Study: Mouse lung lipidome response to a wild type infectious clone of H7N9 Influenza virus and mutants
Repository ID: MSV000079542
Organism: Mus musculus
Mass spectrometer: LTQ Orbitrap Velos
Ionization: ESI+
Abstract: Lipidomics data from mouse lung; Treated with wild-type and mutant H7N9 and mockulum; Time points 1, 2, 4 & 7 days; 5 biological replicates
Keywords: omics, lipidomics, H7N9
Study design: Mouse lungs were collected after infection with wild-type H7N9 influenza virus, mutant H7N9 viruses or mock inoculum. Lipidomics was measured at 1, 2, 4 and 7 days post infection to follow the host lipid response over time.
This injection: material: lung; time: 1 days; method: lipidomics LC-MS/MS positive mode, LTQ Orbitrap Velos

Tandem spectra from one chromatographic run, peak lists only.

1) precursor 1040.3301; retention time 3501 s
DOMINANT, above 30% of base peak: m/z 429.1638, 355.0564, 281.1107, 503.1335, 340.9715
INTERMEDIATE, 10-30%: m/z 371.0591, 445.1559, 963.2311, 977.3197
MINOR, below 10%: m/z 267.0225, 947.4318, 327.0724, 735.5713, 237.0946

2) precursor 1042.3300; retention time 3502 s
DOMINANT, above 30% of base peak: m/z 429.1404, 355.0931, 505.2793, 965.0344, 430.1887, 504.2803, 341.0123, 503.2531, 431.1522
INTERMEDIATE, 10-30%: m/z 521.3591, 281.0934, 979.3429, 357.1249, 446.2376

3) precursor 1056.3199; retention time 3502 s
DOMINANT, above 30% of base peak: m/z 433.4035, 1038.1630, 1038.9982, 1020.6669
INTERMEDIATE, 10-30%: m/z 788.2375, 849.7950, 717.6648, 787.4253, 1011.8435, 281.2498, 355.0211, 434.3531, 267.0621, 744.6204

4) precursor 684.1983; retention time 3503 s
DOMINANT, above 30% of base peak: m/z 359.0272, 341.0166, 355.0685, 221.0834, 429.0871, 225.0419
INTERMEDIATE, 10-30%: m/z 149.0442, 285.0084, 239.0938, 299.0606, 281.0500, 400.9833
MINOR, below 10%: m/z 418.9937, 167.0546

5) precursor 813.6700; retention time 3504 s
DOMINANT, above 30% of base peak: m/z 184.0007, 753.5831
INTERMEDIATE, 10-30%: m/z 185.0204, 795.7925, 754.6317
MINOR, below 10%: m/z 794.7472, 629.5970, 628.6954, 186.0054, 752.6213

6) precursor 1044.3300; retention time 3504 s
DOMINANT, above 30% of base peak: m/z 505.2473, 967.3284, 431.1091, 1026.6469, 504.2001, 981.3258, 281.0676, 506.1939, 358.1047
INTERMEDIATE, 10-30%: m/z 356.9548, 343.0826, 356.0460, 966.4650, 371.3702

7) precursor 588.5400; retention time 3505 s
DOMINANT, above 30% of base peak: m/z 262.2515
INTERMEDIATE, 10-30%: m/z 280.2621, 250.2513
MINOR, below 10%: m/z 283.2603, 560.7338, 95.0850, 180.1830, 378.2985

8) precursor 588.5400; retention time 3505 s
DOMINANT, above 30% of base peak: m/z 570.5578, 553.5840, 571.5402, 262.2296, 314.2315, 315.3099
INTERMEDIATE, 10-30%: m/z 313.2819, 528.0390, 558.7358
MINOR, below 10%: m/z 280.2412, 530.6600, 250.2419, 283.2426, 286.2271

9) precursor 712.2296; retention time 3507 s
DOMINANT, above 30% of base peak: m/z 429.2179, 593.1589, 667.6027, 694.7997
INTERMEDIATE, 10-30%: m/z 503.2062, 666.6023, 355.0108, 695.5494, 693.7324, 591.6194, 613.5359, 665.5570
MINOR, below 10%: m/z 537.7006, 653.6643

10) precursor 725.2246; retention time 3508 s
DOMINANT, above 30% of base peak: m/z 146.9810
INTERMEDIATE, 10-30%: m/z 579.5295, 601.5112, 164.0076
MINOR, below 10%: m/z 386.2374, 600.5608, 120.9654, 542.4880, 279.2715, 666.4825, 595.0268, 655.3143, 223.8126, 599.8398

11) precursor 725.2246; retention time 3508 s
DOMINANT, above 30% of base peak: m/z 601.5903
INTERMEDIATE, 10-30%: m/z 681.5211, 364.2580, 682.5356, 600.7097, 365.3204, 627.6284, 680.4761, 666.5945
MINOR, below 10%: m/z 707.7007, 579.6310, 361.3264, 679.5182, 706.7462

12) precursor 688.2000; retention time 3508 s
DOMINANT, above 30% of base peak: m/z 361.0242, 343.0137, 357.0661, 363.0220, 149.0441, 362.0243, 360.0273, 221.0831, 359.0307
INTERMEDIATE, 10-30%: m/z 431.0851, 223.0789, 225.0422, 358.0661, 345.0122

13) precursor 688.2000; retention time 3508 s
DOMINANT, above 30% of base peak: m/z 431.1576, 433.1329, 432.1472
INTERMEDIATE, 10-30%: m/z 430.1800, 357.1152, 429.1582, 343.0717
MINOR, below 10%: m/z 359.1028, 358.0956, 345.0687, 344.0907, 341.0765, 356.1564, 342.0477

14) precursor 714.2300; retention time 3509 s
DOMINANT, above 30% of base peak: m/z 283.2512, 309.2624, 595.2650, 655.4974, 696.8031, 431.1492, 429.2687, 697.6525, 695.6743
INTERMEDIATE, 10-30%: m/z 325.1396, 505.1740, 430.2951, 669.3563, 280.9915

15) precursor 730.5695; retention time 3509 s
DOMINANT, above 30% of base peak: m/z 364.2536, 367.3412
INTERMEDIATE, 10-30%: m/z 712.6082, 392.2917
MINOR, below 10%: m/z 589.5996, 339.3196

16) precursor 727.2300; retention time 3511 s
DOMINANT, above 30% of base peak: m/z 602.5751, 683.6842, 629.6553, 684.5991, 603.6673
INTERMEDIATE, 10-30%: m/z 709.7365, 667.5425, 414.3447, 364.2928, 607.6899, 585.8003, 628.6047, 682.9008, 708.6992

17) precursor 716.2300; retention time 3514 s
DOMINANT, above 30% of base peak: m/z 378.3626, 364.4076, 698.6620
INTERMEDIATE, 10-30%: m/z 575.5811, 309.3541, 697.7672, 653.8655, 339.3126, 284.3272, 392.4088, 184.1436
MINOR, below 10%: m/z 310.2407, 609.3408, 433.0750

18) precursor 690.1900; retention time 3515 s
DOMINANT, above 30% of base peak: m/z 363.0216, 361.0246, 362.0241, 345.0121, 359.0625, 343.0143, 358.0660, 357.0657, 433.0822, 149.0441, 344.0137, 223.0795, 227.0384, 364.0215

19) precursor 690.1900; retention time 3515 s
DOMINANT, above 30% of base peak: m/z 433.1207, 435.1322, 434.1280, 432.1244, 431.1434
INTERMEDIATE, 10-30%: m/z 359.0736, 345.0521, 357.0976, 358.1163
MINOR, below 10%: m/z 343.0682, 344.0152, 430.1120, 672.8801, 361.1343

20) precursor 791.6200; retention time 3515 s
DOMINANT, above 30% of base peak: m/z 184.0722, 185.0759
INTERMEDIATE, 10-30%: m/z 186.0767
MINOR, below 10%: m/z 124.9992

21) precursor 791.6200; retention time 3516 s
DOMINANT, above 30% of base peak: m/z 184.0332, 185.0175
INTERMEDIATE, 10-30%: m/z 186.0533
MINOR, below 10%: m/z 650.6265, 748.5383, 747.5070, 732.6250

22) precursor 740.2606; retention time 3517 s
DOMINANT, above 30% of base peak: m/z 681.5319
INTERMEDIATE, 10-30%: m/z 599.6589, 309.2171
MINOR, below 10%: m/z 695.4929, 697.4919, 722.6422, 696.5112, 680.7921

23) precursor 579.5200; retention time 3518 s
DOMINANT, above 30% of base peak: m/z 266.2125, 265.2101, 239.1688, 240.1736, 267.2098
INTERMEDIATE, 10-30%: m/z 322.2476, 248.1792, 314.2614, 247.2046, 241.1524, 313.2448, 505.5687, 321.2885, 135.0120

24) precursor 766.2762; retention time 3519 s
DOMINANT, above 30% of base peak: m/z 184.0722
INTERMEDIATE, 10-30%: m/z 185.0758, 186.0766
MINOR, below 10%: m/z 264.2670, 187.0798

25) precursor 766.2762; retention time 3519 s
DOMINANT, above 30% of base peak: m/z 184.0217, 185.0011
INTERMEDIATE, 10-30%: m/z 625.6499, 186.0158, 707.5833, 586.6400, 406.3302, 378.3240, 264.2786, 748.6770, 723.5934
MINOR, below 10%: m/z 492.5071, 604.6652, 389.3024

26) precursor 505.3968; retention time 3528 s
DOMINANT, above 30% of base peak: m/z 487.4698, 488.5189, 460.3031, 447.3892
INTERMEDIATE, 10-30%: m/z 445.2571, 283.1772, 281.1895, 417.1557, 459.3038, 449.5294, 443.3801
MINOR, below 10%: m/z 497.2964, 313.2777, 307.3025

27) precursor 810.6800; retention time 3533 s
DOMINANT, above 30% of base peak: m/z 184.0721, 146.9810, 627.5277, 605.5466
INTERMEDIATE, 10-30%: m/z 751.5176
MINOR, below 10%: m/z 467.2495, 124.9991

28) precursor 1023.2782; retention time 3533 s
DOMINANT, above 30% of base peak: m/z 1005.9382, 920.7509, 942.8300, 851.8523, 962.9373, 964.9473, 743.5594
INTERMEDIATE, 10-30%: m/z 749.7483, 697.7036, 1006.8040, 419.9692, 561.5845, 416.0176, 842.5823

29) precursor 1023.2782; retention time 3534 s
DOMINANT, above 30% of base peak: m/z 1005.9000, 1005.1218, 745.2728, 989.0808, 962.8135, 991.7301, 338.7725, 942.7310, 446.4412, 390.3863, 713.2495, 425.3384, 923.9542, 721.4510

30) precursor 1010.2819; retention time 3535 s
DOMINANT, above 30% of base peak: m/z 355.1404, 445.1377, 371.0664, 280.9988, 341.0418, 728.5905, 429.1015, 727.6322, 992.0682
INTERMEDIATE, 10-30%: m/z 993.1133, 519.2253, 729.5875, 265.0193, 267.0710

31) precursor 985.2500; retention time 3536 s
DOMINANT, above 30% of base peak: m/z 355.1327, 447.1451, 281.0546, 371.0922, 283.0333, 356.1039, 430.1722, 373.2091, 446.1559, 431.1542, 445.2711, 343.2081, 357.0648, 521.0676

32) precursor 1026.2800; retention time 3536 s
DOMINANT, above 30% of base peak: m/z 979.9933, 990.0688, 1009.0553, 810.8867, 962.4507, 415.1397, 729.5916, 866.5281, 708.0764, 506.4026, 328.2311, 294.1726, 1008.0121, 906.8429

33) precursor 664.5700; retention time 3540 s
DOMINANT, above 30% of base peak: m/z 647.5809, 608.4459, 342.3235
INTERMEDIATE, 10-30%: m/z 343.2981, 629.5949, 341.2939, 646.6760, 552.3846, 607.5485
MINOR, below 10%: m/z 288.2102, 362.2789, 287.1639, 363.2657, 289.2843

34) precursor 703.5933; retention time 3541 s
DOMINANT, above 30% of base peak: m/z 364.2056, 365.2261, 685.5791, 183.9701
INTERMEDIATE, 10-30%: m/z 340.2532, 339.2503, 390.2316, 391.2815, 703.6025
MINOR, below 10%: m/z 643.5745, 314.3318, 686.5846, 313.2578, 605.5770

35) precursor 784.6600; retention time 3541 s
DOMINANT, above 30% of base peak: m/z 146.9810, 601.5126, 579.5310, 184.0722
INTERMEDIATE, 10-30%: m/z 725.5009
MINOR, below 10%: m/z 441.2354

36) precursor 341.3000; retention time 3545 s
DOMINANT, above 30% of base peak: m/z 285.2734, 267.2564, 95.0554
INTERMEDIATE, 10-30%: m/z 97.1118, 109.1288, 111.1009, 123.0897, 249.2169, 137.0969, 323.2414, 324.8858, 83.1182, 266.2519, 281.1669

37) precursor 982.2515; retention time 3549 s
DOMINANT, above 30% of base peak: m/z 445.1464, 371.0357, 355.0434, 429.1437, 280.9854, 341.0631
INTERMEDIATE, 10-30%: m/z 296.9897, 503.2725, 519.0376, 266.9847, 521.1239
MINOR, below 10%: m/z 250.8657, 860.7106, 704.6586

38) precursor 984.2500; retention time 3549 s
DOMINANT, above 30% of base peak: m/z 355.0531, 371.2209, 281.0632, 356.2919, 445.1415, 446.1998, 341.1008, 373.0356, 429.0654, 447.1828, 266.9902, 343.1071
INTERMEDIATE, 10-30%: m/z 372.1635, 521.2269

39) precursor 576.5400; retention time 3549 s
DOMINANT, above 30% of base peak: m/z 264.2672
INTERMEDIATE, 10-30%: m/z 282.2778, 252.2672

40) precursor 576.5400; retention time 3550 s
DOMINANT, above 30% of base peak: m/z 264.2210, 558.5748
INTERMEDIATE, 10-30%: m/z 546.6082
MINOR, below 10%: m/z 282.2416, 264.8837, 312.3077, 559.2648

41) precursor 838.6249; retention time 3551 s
DOMINANT, above 30% of base peak: m/z 653.6136, 183.9821, 778.6254
INTERMEDIATE, 10-30%: m/z 779.6155, 780.6520, 654.6202
MINOR, below 10%: m/z 756.7255, 777.6523, 791.6416, 652.6575, 761.6392, 655.6224, 820.7720, 697.6417

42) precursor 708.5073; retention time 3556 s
DOMINANT, above 30% of base peak: m/z 495.2633, 551.3254
INTERMEDIATE, 10-30%: m/z 439.2009, 184.0723
MINOR, below 10%: m/z 607.3881

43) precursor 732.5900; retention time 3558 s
DOMINANT, above 30% of base peak: m/z 591.6259, 184.0493
INTERMEDIATE, 10-30%: m/z 393.3195, 365.2919, 394.3168, 392.3344, 714.6532, 364.2806
MINOR, below 10%: m/z 366.2720, 340.3087, 368.3449, 369.3436, 341.3041

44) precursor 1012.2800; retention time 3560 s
DOMINANT, above 30% of base peak: m/z 730.5583, 355.0656, 281.0032, 994.6698, 839.6041, 994.0194, 445.1620, 325.0230, 267.0059, 949.8717
INTERMEDIATE, 10-30%: m/z 1003.6742, 607.2532, 356.1609, 981.7274

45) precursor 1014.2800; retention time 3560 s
DOMINANT, above 30% of base peak: m/z 995.8433, 996.7307, 953.8444, 810.6428, 954.7937, 784.8148, 389.0609, 373.0388
INTERMEDIATE, 10-30%: m/z 283.0277, 911.7294, 431.1592, 835.7192, 372.1243, 965.3765

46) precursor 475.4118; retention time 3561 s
DOMINANT, above 30% of base peak: m/z 419.4322, 457.4920
INTERMEDIATE, 10-30%: m/z 418.8233, 458.3118, 289.2887, 303.2604, 387.2816, 363.3030, 307.0926, 169.1446, 141.1244, 321.2745
MINOR, below 10%: m/z 417.3947, 401.0972

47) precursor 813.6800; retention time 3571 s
DOMINANT, above 30% of base peak: m/z 184.0105, 628.5803, 753.5857
INTERMEDIATE, 10-30%: m/z 754.5551, 795.7645
MINOR, below 10%: m/z 184.9920, 629.5631, 794.7618, 752.5740, 627.5646

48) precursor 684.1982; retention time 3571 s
DOMINANT, above 30% of base peak: m/z 359.0266, 341.0160, 149.0440, 285.0080, 225.0416, 221.0830
INTERMEDIATE, 10-30%: m/z 355.0680, 299.0602, 239.0935, 281.0497, 400.9826, 167.0544, 324.9848
MINOR, below 10%: m/z 418.9933

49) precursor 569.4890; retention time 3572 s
DOMINANT, above 30% of base peak: m/z 551.4730, 285.2450, 267.1805, 513.5074
INTERMEDIATE, 10-30%: m/z 215.2041, 552.4756, 509.5049
MINOR, below 10%: m/z 211.2233, 523.6748, 511.3466, 439.2519, 303.2725, 524.5066, 506.5591

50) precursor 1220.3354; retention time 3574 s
DOMINANT, above 30% of base peak: m/z 1185.3099, 503.2601, 1032.0649, 1087.8186
INTERMEDIATE, 10-30%: m/z 1182.8114, 429.0909, 1134.1259, 604.7359, 355.1977, 1115.2257, 291.1624, 895.7379, 1010.0634, 281.0728

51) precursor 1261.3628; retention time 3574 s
DOMINANT, above 30% of base peak: m/z 1244.7722, 1243.9528
INTERMEDIATE, 10-30%: m/z 1246.0349, 1201.7855, 1007.4811, 955.5824, 1043.1506, 870.1332, 1038.0240
MINOR, below 10%: m/z 899.4875, 1094.1342, 924.4829, 735.1852, 897.9049

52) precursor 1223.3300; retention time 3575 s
DOMINANT, above 30% of base peak: m/z 1188.3177, 1134.9149
INTERMEDIATE, 10-30%: m/z 1171.3575, 431.0533, 790.6807, 1186.8749, 1172.0015, 1180.8785, 250.8889, 813.9410, 341.1959, 956.6942, 613.7896, 1133.9303

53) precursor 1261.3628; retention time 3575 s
DOMINANT, above 30% of base peak: m/z 1243.7598
INTERMEDIATE, 10-30%: m/z 1230.9043, 1067.7279, 955.4500, 1225.9050, 1198.7552, 1039.2721, 1054.7295
MINOR, below 10%: m/z 917.3579, 579.1882, 1125.6501, 1225.1222, 590.3442, 768.5773

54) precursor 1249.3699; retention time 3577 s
DOMINANT, above 30% of base peak: m/z 429.1757, 1187.4912, 341.0573, 356.1461, 431.1710, 281.0889, 965.4744, 1185.1599, 430.1424, 355.1913
INTERMEDIATE, 10-30%: m/z 371.2326, 357.0933, 341.8424, 504.3929

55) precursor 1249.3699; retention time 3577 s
DOMINANT, above 30% of base peak: m/z 355.1389, 1186.4019, 503.1595, 429.0734, 430.0785, 1217.9850, 281.0579, 1184.8354, 446.1411
INTERMEDIATE, 10-30%: m/z 371.1082, 341.0698, 803.7753, 356.0959, 265.9842

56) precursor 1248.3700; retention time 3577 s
DOMINANT, above 30% of base peak: m/z 429.1413, 355.1256, 341.0772, 503.3509
INTERMEDIATE, 10-30%: m/z 1185.4537, 281.2323, 445.2435, 371.1259
MINOR, below 10%: m/z 369.1109, 415.0460, 1174.1346, 1188.0813, 267.0169, 325.0294

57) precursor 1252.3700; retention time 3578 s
DOMINANT, above 30% of base peak: m/z 429.1199, 1189.0865, 431.1808, 357.2354, 371.1034, 1130.0387, 355.2496
INTERMEDIATE, 10-30%: m/z 281.1377, 343.0766, 503.2764, 341.1546, 326.0255, 578.2036, 1234.0292

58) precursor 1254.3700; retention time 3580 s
DOMINANT, above 30% of base peak: m/z 430.1389, 431.1680, 356.0565, 506.2223, 355.0682, 1191.2881, 447.1129, 1236.3274, 836.7598, 433.1447, 432.0959, 358.1202, 341.0696, 794.6305

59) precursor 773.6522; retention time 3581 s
DOMINANT, above 30% of base peak: m/z 184.0343
INTERMEDIATE, 10-30%: m/z 632.6466, 755.7217

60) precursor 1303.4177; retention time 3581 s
DOMINANT, above 30% of base peak: m/z 996.8710, 997.8237, 1268.8759, 1268.0912
INTERMEDIATE, 10-30%: m/z 641.7754, 1142.9421, 1244.8516, 600.8074, 784.7841, 1286.7717, 757.6558, 521.3453, 1034.9740, 1286.0498

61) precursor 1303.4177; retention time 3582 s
DOMINANT, above 30% of base peak: m/z 996.8618
INTERMEDIATE, 10-30%: m/z 784.7770, 1243.8741, 1256.3903, 808.6591, 1245.3838, 1129.2738, 829.5419, 996.0350, 1171.4648, 803.5850, 965.7909, 1285.3274, 1273.3085

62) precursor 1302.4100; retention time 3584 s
DOMINANT, above 30% of base peak: m/z 867.0513, 994.9846, 1284.0352, 307.7218, 995.8560, 1020.3125, 503.1107, 625.5317, 774.5002, 1267.0300, 737.5652, 1171.9956, 1240.2052, 583.3502

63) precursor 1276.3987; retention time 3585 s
DOMINANT, above 30% of base peak: m/z 1259.0057, 969.8783, 969.0093, 1257.9088
INTERMEDIATE, 10-30%: m/z 1202.8158, 784.4602, 1187.7648, 1130.0549, 1019.8820, 811.7533, 891.6340, 1226.1012, 1132.1516, 1123.2104

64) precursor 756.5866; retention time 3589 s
DOMINANT, above 30% of base peak: m/z 697.5413, 390.2886, 392.3127, 420.3348, 738.6381, 364.2936
INTERMEDIATE, 10-30%: m/z 367.3342, 365.3120, 615.6320, 393.3311, 573.5303, 337.2860
MINOR, below 10%: m/z 418.3424, 391.0042

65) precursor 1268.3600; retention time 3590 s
DOMINANT, above 30% of base peak: m/z 1250.0757, 1157.3142, 1118.2896, 1149.9304, 948.3278, 848.9645, 914.9469, 381.2872, 1253.1012, 727.7460
INTERMEDIATE, 10-30%: m/z 1209.1095, 1135.3541, 1060.5740, 1164.7502

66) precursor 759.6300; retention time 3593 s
DOMINANT, above 30% of base peak: m/z 184.0471, 618.6387
INTERMEDIATE, 10-30%: m/z 741.7101
MINOR, below 10%: m/z 661.5986, 700.6069, 617.9763, 281.0462

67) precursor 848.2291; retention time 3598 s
DOMINANT, above 30% of base peak: m/z 237.0027, 788.6703
INTERMEDIATE, 10-30%: m/z 707.6587, 789.6589, 445.1100, 371.1025, 355.1392, 311.0656, 429.1592
MINOR, below 10%: m/z 459.1884, 341.0614, 207.0005, 385.0890, 183.9989

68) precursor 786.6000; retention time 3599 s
DOMINANT, above 30% of base peak: m/z 183.9975, 726.5741, 727.5620
INTERMEDIATE, 10-30%: m/z 624.7013, 602.6525
MINOR, below 10%: m/z 768.6981, 645.6466, 603.6531, 601.6299, 725.6074, 185.0880, 767.7283

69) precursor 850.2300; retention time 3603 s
DOMINANT, above 30% of base peak: m/z 237.0780
INTERMEDIATE, 10-30%: m/z 238.0785, 239.0748, 184.0722
MINOR, below 10%: m/z 311.0963, 355.0675

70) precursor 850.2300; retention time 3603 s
DOMINANT, above 30% of base peak: m/z 237.0197, 709.6663, 790.5885, 237.9901
INTERMEDIATE, 10-30%: m/z 239.0081, 708.6703, 791.6324, 206.9499, 447.1183
MINOR, below 10%: m/z 355.0789, 832.7150, 431.1284, 311.0962, 546.4354

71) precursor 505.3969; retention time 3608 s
DOMINANT, above 30% of base peak: m/z 487.5212, 283.0675, 460.2972, 281.1023, 445.4675, 488.3630
INTERMEDIATE, 10-30%: m/z 417.1326, 281.9975, 447.5488, 469.5556
MINOR, below 10%: m/z 489.1476, 442.2429, 343.1274, 459.4631

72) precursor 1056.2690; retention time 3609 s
DOMINANT, above 30% of base peak: m/z 355.0610, 445.0931, 371.0744, 341.0188, 429.0866, 280.9946
INTERMEDIATE, 10-30%: m/z 266.9659, 519.2330, 503.2345, 325.0904, 1037.9471, 250.9878
MINOR, below 10%: m/z 326.9732, 357.1989

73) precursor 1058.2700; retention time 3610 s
DOMINANT, above 30% of base peak: m/z 355.0371, 445.0834, 371.1422, 341.0719, 429.1327, 357.0898, 373.1196, 280.9523, 447.0966, 431.1788, 430.1922, 372.0410, 446.0401, 356.0161

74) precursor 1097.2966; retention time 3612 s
DOMINANT, above 30% of base peak: m/z 1080.1144, 1081.0977, 647.6638, 826.8136, 1068.8890
INTERMEDIATE, 10-30%: m/z 622.4891, 1037.8596, 834.0978, 849.3574, 980.5668, 966.7969, 485.2719, 919.1143, 663.5812

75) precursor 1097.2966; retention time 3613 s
DOMINANT, above 30% of base peak: m/z 1079.9268, 1078.9510, 1037.4419
INTERMEDIATE, 10-30%: m/z 812.5490, 811.5736, 1038.2498, 1061.0887, 1080.9672, 1068.4028, 832.7593, 755.8779, 881.9908, 488.4540, 771.5544

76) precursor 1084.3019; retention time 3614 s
DOMINANT, above 30% of base peak: m/z 1067.0609, 1067.9639, 1025.1826, 459.3162, 811.3521, 371.1136, 508.3968, 341.1052, 997.3357, 445.2122, 950.0358, 281.9942, 372.1460
INTERMEDIATE, 10-30%: m/z 1000.2563

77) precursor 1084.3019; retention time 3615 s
DOMINANT, above 30% of base peak: m/z 1065.9075, 507.3169, 1023.9337, 445.1886, 1066.8328, 355.1205, 771.6282, 743.4390, 1025.0232, 459.3280, 1009.9570
INTERMEDIATE, 10-30%: m/z 371.2016, 1049.3292, 461.4052

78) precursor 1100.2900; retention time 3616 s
DOMINANT, above 30% of base peak: m/z 1083.0225, 812.0298, 429.0056, 924.8871, 1043.0533, 978.8263, 1040.1453, 634.5047, 1062.6339, 1081.7877, 1000.9032, 1040.8925, 755.7090, 783.7734

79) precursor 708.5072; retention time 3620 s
DOMINANT, above 30% of base peak: m/z 495.2636, 551.3256
INTERMEDIATE, 10-30%: m/z 439.2012, 184.0723, 607.3882
MINOR, below 10%: m/z 185.0759

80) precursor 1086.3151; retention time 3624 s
DOMINANT, above 30% of base peak: m/z 1038.1794
INTERMEDIATE, 10-30%: m/z 355.0225, 430.1984, 356.1104, 578.0659, 1052.5226, 503.2541, 429.1363, 504.2753, 341.1051, 1051.8333
MINOR, below 10%: m/z 281.1596, 726.5276, 1026.9655

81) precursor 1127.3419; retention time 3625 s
DOMINANT, above 30% of base peak: m/z 429.0729, 1110.1189, 498.4717, 836.8535, 355.2040, 979.3577, 1066.0377, 439.4099, 341.0804
INTERMEDIATE, 10-30%: m/z 837.7247, 946.8423, 958.8909, 1062.8030, 821.7682

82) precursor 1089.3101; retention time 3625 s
DOMINANT, above 30% of base peak: m/z 1040.2625, 1054.2861
INTERMEDIATE, 10-30%: m/z 355.0984, 356.1348, 505.1381, 281.0487, 504.2062, 431.1564, 1052.6471, 1039.0636, 429.2951, 357.1793, 1071.5220, 430.2133

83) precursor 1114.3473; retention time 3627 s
DOMINANT, above 30% of base peak: m/z 1068.6787, 355.0753
INTERMEDIATE, 10-30%: m/z 503.1175, 429.1600, 1069.8331, 281.0623, 1037.4747
MINOR, below 10%: m/z 1051.3107, 445.1504, 371.1628, 341.0936, 577.0298, 266.9825, 1036.7432

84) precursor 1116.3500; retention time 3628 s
DOMINANT, above 30% of base peak: m/z 355.0752, 429.1212, 503.2543, 356.1374, 281.0999, 1053.3013, 1039.3427, 505.1645, 357.0829
INTERMEDIATE, 10-30%: m/z 431.1359, 504.1644, 341.0463, 430.0372, 1038.4434

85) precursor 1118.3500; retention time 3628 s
DOMINANT, above 30% of base peak: m/z 632.7456, 1041.3383, 614.6404, 355.1163, 356.1328, 431.2122, 357.0791, 430.1553, 1055.2711, 505.1246, 432.1053, 280.9994, 358.1669
INTERMEDIATE, 10-30%: m/z 282.9787

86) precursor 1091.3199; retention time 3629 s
DOMINANT, above 30% of base peak: m/z 264.2654, 256.0982, 764.8024, 295.1628, 704.1068, 114.1562, 147.9445, 314.0171, 226.0518, 126.0600, 714.6791, 276.2067, 178.8975

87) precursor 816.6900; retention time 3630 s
DOMINANT, above 30% of base peak: m/z 183.9912
INTERMEDIATE, 10-30%: m/z 185.0005, 797.7618, 798.7656, 773.6183
MINOR, below 10%: m/z 186.0057, 816.6986, 757.5803, 675.5652, 756.7429

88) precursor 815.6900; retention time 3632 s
DOMINANT, above 30% of base peak: m/z 184.0452
INTERMEDIATE, 10-30%: m/z 185.0139, 797.8296, 796.7612
MINOR, below 10%: m/z 186.0112

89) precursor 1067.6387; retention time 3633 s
DOMINANT, above 30% of base peak: m/z 843.3902, 899.4525, 955.5148
INTERMEDIATE, 10-30%: m/z 787.3270, 1011.5765

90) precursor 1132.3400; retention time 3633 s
DOMINANT, above 30% of base peak: m/z 1115.1705, 974.6763, 903.8252, 939.7361, 1072.2415, 1114.0962, 628.7826, 865.1681, 509.3268, 791.6376, 788.0775, 849.9309, 658.9446, 733.8015

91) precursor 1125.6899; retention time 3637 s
DOMINANT, above 30% of base peak: m/z 1067.7408, 1108.0562
INTERMEDIATE, 10-30%: m/z 836.7822, 1107.1715, 771.1825, 1040.7362, 810.7327, 1011.6632
MINOR, below 10%: m/z 1069.7513, 835.9412, 1089.9127, 884.6819, 498.4614, 1065.9281
